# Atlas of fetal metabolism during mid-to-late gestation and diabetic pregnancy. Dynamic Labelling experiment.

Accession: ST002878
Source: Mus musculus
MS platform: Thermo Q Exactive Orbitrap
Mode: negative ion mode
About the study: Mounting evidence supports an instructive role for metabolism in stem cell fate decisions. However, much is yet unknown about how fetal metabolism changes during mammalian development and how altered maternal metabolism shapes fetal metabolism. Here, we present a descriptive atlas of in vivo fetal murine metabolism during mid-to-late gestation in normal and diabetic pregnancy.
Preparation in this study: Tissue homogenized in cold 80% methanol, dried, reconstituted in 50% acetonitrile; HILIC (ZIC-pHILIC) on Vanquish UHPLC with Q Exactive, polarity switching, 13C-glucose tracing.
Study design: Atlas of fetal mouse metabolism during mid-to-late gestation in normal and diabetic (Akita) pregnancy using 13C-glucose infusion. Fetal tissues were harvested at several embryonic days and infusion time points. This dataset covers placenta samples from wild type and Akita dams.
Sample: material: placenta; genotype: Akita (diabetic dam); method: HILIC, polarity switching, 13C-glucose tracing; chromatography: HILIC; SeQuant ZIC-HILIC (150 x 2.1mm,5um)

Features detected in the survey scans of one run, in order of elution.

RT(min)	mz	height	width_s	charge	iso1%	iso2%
13.00	565.1038	3.8e4	20	-	-	-
13.00	374.1323	3.7e4	23	-	-	-
13.00	205.0758	2.6e4	20	-	-	-
13.00	455.1249	2.5e4	13	-	-	-
13.00	433.1424	2.4e4	13	-	-	-
13.00	406.0176	2.3e4	30	-	-	-
13.00	631.0756	2.3e4	20	-	-	-
13.00	627.2269	2.3e4	13	-	-	-
13.00	475.1141	2.2e4	13	-	-	-
13.00	482.9707	2.1e4	23	-	-	-
13.00	427.0063	2.0e4	20	-	-	-
13.00	236.1039	1.8e4	838	-	-	-
13.00	301.0642	1.8e4	20	-	-	-
13.00	381.2012	1.7e4	230	-	-	-
13.00	165.0627	1.6e4	23	-	-	-
13.00	389.0218	1.5e4	20	-	-	-
13.00	397.0376	1.4e4	13	-	-	-
13.00	255.0385	1.3e4	40	-	-	-
13.00	313.1652	1.3e4	20	-	-	-
13.00	343.0619	1.3e4	16	-	-	-
13.00	478.9995	1.2e4	20	-	-	-
13.00	466.9984	1.2e4	16	-	-	-
13.00	386.1805	1.1e4	157	-	-	-
13.00	419.0332	1.1e4	13	-	-	-
13.00	262.1437	1.1e4	186	-	-	-
13.00	411.0033	9.8e3	16	-	-	-
13.00	671.0679	9.6e3	16	-	-	-
13.00	138.0544	9.3e3	43	-	-	-
13.00	423.0046	9.1e3	20	-	-	-
13.00	200.1722	8.9e3	167	-	-	-
13.00	241.0845	8.5e3	16	-	-	-
13.00	201.0631	8.1e3	13	-	-	-
13.00	150.0292	7.9e3	60	-	-	-
13.05	397.0172	9.4e4	33	1	11	-
13.05	131.0349	2.2e4	70	-	-	-
13.05	393.0017	2.0e4	30	-	-	-
13.05	145.0887	1.7e4	27	-	-	-
13.05	340.0461	1.5e4	23	-	-	-
13.05	582.9300	1.5e4	23	-	-	-
13.05	260.1280	1.1e4	383	-	-	-
